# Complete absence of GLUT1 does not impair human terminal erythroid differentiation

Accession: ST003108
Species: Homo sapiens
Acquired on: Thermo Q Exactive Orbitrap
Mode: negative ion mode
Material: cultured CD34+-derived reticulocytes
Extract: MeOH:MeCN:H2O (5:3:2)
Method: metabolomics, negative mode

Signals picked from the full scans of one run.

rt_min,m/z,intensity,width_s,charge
3.80,337.796,1.5e4,4,-
3.80,456.219,1.3e4,2,-
3.80,842.554,1.3e4,3,-
3.80,673.971,1.1e4,5,-
3.80,312.856,8.8e3,2,-
3.80,310.855,7.1e3,3,-
3.80,342.798,7.0e3,5,-
3.81,476.219,1.5e4,4,-
3.81,404.257,1.3e4,3,-
3.81,587.979,9.2e3,4,-
3.81,462.261,8.7e3,3,-
3.81,392.257,1.9e4,3,-
3.81,196.909,1.7e4,7,-
3.81,480.182,1.6e4,2,-
3.81,324.919,1.0e4,7,-
3.81,112.039,9.6e3,8,-
3.81,469.746,6.6e3,6,-
3.81,149.059,4.8e3,2,-
3.82,166.974,6.5e4,7,-
3.82,505.988,5.7e4,12,1
3.82,286.934,5.6e4,7,-
3.82,354.319,4.4e4,8,-
3.82,426.022,3.7e4,11,-
3.82,314.336,2.7e4,7,-
3.82,95.979,2.5e4,9,-
3.82,302.908,2.1e4,6,-
3.82,139.974,1.8e4,7,-
3.82,154.883,1.4e4,10,-
3.82,344.918,1.4e4,5,-
3.82,274.353,1.3e4,5,-
3.82,527.971,1.2e4,14,-
3.82,321.081,9.3e3,10,-
3.82,402.239,8.5e3,2,-
3.82,112.002,7.5e3,5,-
3.82,222.931,7.1e3,9,-
3.82,144.065,5.5e3,6,-
3.83,272.883,6.7e4,12,-
3.83,138.909,3.7e4,19,-
3.83,178.883,2.4e4,10,-
3.83,158.924,2.2e4,10,-
3.83,173.956,2.1e4,14,-
3.83,154.974,1.5e4,11,-
3.83,80.010,1.4e4,6,-
3.83,394.302,1.3e4,7,-
3.83,150.888,9.9e3,15,-
3.83,113.950,9.2e3,6,-
3.83,218.852,9.0e3,10,-
3.83,96.976,8.9e3,9,-
3.83,194.939,8.0e3,8,-
3.83,138.979,6.8e3,6,-
3.83,386.859,6.4e3,12,-
3.83,230.916,5.2e3,7,-
3.84,161.099,2.7e4,10,-
3.84,276.931,1.3e4,12,-
3.84,108.020,8.4e3,5,-
3.84,194.876,7.2e3,13,-
3.84,141.091,5.3e3,8,-
3.84,90.934,5.3e3,7,-
3.85,217.853,3.4e4,12,-
3.85,137.995,2.5e4,8,-
3.85,236.887,1.9e4,13,-
3.85,214.859,1.7e4,12,-
3.85,273.883,1.4e4,10,-
3.85,184.985,1.4e4,10,-
3.85,406.273,1.3e4,3,-
3.85,166.982,1.2e4,10,-
3.85,95.984,1.2e4,8,-
3.85,338.893,1.2e4,7,-
3.85,257.924,9.8e3,10,-
3.85,298.865,9.1e3,4,-
3.85,180.951,8.1e3,7,-
3.85,330.919,7.8e3,8,-
3.85,220.887,7.2e3,9,-
3.85,134.924,6.8e3,6,-
3.85,277.051,6.3e3,6,-
3.85,358.838,6.2e3,8,-
3.85,139.909,5.9e3,5,-
3.85,105.018,5.5e3,6,-
3.85,119.000,4.2e3,3,-
3.86,258.921,3.1e4,11,-
3.86,178.972,2.8e4,18,-
3.86,336.898,1.6e4,10,-
3.86,364.877,1.2e4,8,-
3.86,270.935,5.2e3,6,-
3.86,318.858,4.9e3,5,-
3.86,199.097,4.8e3,7,-
3.86,274.872,1.6e4,8,-
3.86,156.924,7.4e3,13,-
3.86,202.938,7.0e3,9,-
3.86,240.064,4.2e3,9,-
3.87,154.927,2.3e4,14,-
3.87,118.950,1.2e4,16,-
3.87,197.894,9.3e3,7,-
3.87,252.924,8.9e3,5,-
3.87,192.926,5.6e3,5,-
3.87,350.861,5.2e3,8,-
3.87,214.939,4.9e3,12,-
3.87,293.176,4.4e3,5,-
3.87,278.920,3.9e3,7,-
3.87,256.895,3.4e3,7,-
3.88,234.913,1.3e4,7,-
3.88,340.924,8.1e3,12,-
3.88,123.979,7.9e3,10,-
3.88,236.903,7.0e3,7,-
3.88,254.913,6.1e3,6,-
3.88,100.965,4.2e3,14,-
3.89,216.928,1.2e4,10,-
3.89,683.268,1.0e4,9,-
3.89,194.946,1.0e4,8,-
3.89,540.331,7.1e3,5,-
3.89,554.346,7.1e3,6,-
3.89,276.861,5.1e3,6,-
3.89,272.820,4.7e3,6,-
3.89,319.044,3.4e3,6,-
3.90,198.953,4.2e4,11,-
3.90,256.902,1.5e4,10,-
3.90,197.957,1.1e4,11,-
3.90,295.831,7.5e3,9,-
3.90,184.048,3.5e3,4,-
3.91,198.917,1.2e4,14,-
3.91,238.835,7.4e3,11,-
3.91,394.867,9.4e3,11,1
3.91,138.986,5.6e3,9,-
3.91,220.936,4.3e3,8,-
3.91,314.865,4.2e3,5,-
3.91,318.877,3.7e3,4,-
3.91,176.887,3.4e3,22,-
3.92,339.003,6.8e3,9,-
3.92,175.888,4.8e3,10,-
3.92,199.946,4.7e3,6,-
3.92,88.002,3.1e3,5,-
3.93,294.831,2.4e4,11,-
3.93,181.946,4.2e3,10,-
3.93,296.828,3.3e3,5,-
3.93,318.802,3.1e3,4,-
3.93,201.112,2.5e3,3,-
3.94,162.966,5.7e3,3,-
3.94,178.887,5.5e3,17,-
3.94,140.985,5.3e3,8,-
3.94,222.871,4.0e3,13,-
3.94,212.849,3.4e3,3,-
3.95,118.931,1.2e4,4,-
3.95,276.943,2.9e3,15,-
3.96,280.957,6.5e3,12,-
3.96,206.967,3.7e3,7,-
3.96,266.942,3.2e3,7,-
3.96,140.034,3.1e3,6,-
3.96,154.061,2.7e3,5,-
3.96,156.929,2.6e3,4,-
3.97,507.121,2.8e3,10,-
3.98,76.968,3.3e4,7,-
3.98,256.846,1.4e4,15,-
3.98,224.032,3.6e3,6,-
3.98,156.920,4.1e4,20,-
3.98,278.884,4.6e3,3,-
3.98,278.931,3.9e3,15,-
3.98,172.889,3.7e3,15,-
3.98,159.938,3.6e3,16,-
3.98,257.846,3.6e3,11,-
3.98,110.969,3.2e3,6,-
3.98,192.926,3.0e3,20,-
3.98,96.921,2.9e3,8,-
3.99,121.943,4.3e3,19,-
3.99,298.931,3.3e3,6,-
3.99,198.865,3.2e3,9,-
4.00,200.954,1.4e4,10,-
4.00,198.931,8.3e3,19,-
4.00,184.915,6.0e3,15,-
4.00,156.964,5.9e3,9,-
4.00,278.828,4.1e3,10,-
4.00,149.060,2.8e3,5,-
4.01,308.916,1.1e4,11,-
4.01,138.998,7.8e3,6,-
4.01,290.924,6.6e3,9,-
4.01,223.020,5.9e3,9,-
4.01,258.913,5.6e3,9,-
4.01,330.898,4.8e3,9,-
4.01,260.849,4.5e3,13,-
4.01,244.897,4.2e3,8,-
4.01,179.902,2.7e3,11,-
4.01,320.914,2.6e3,9,-
4.01,123.055,2.2e3,4,-
4.01,228.204,2.1e3,4,-
4.02,220.913,3.3e4,10,-
4.02,180.925,2.9e4,11,-
4.02,178.902,2.4e4,10,-
4.02,286.916,1.2e4,9,-
4.02,143.990,1.1e4,9,-
4.02,248.939,7.8e3,15,-
4.02,248.913,7.3e3,10,-
4.02,272.901,6.6e3,11,-
4.02,331.000,4.7e3,9,-
4.02,260.976,4.4e3,9,-
4.02,198.892,4.3e3,15,-
4.02,350.945,3.6e3,6,-
4.02,222.915,3.5e3,10,-
4.02,260.892,3.0e3,11,-
4.02,449.043,2.3e3,4,-
4.02,222.942,2.1e3,5,-
4.03,84.989,6.9e4,17,-
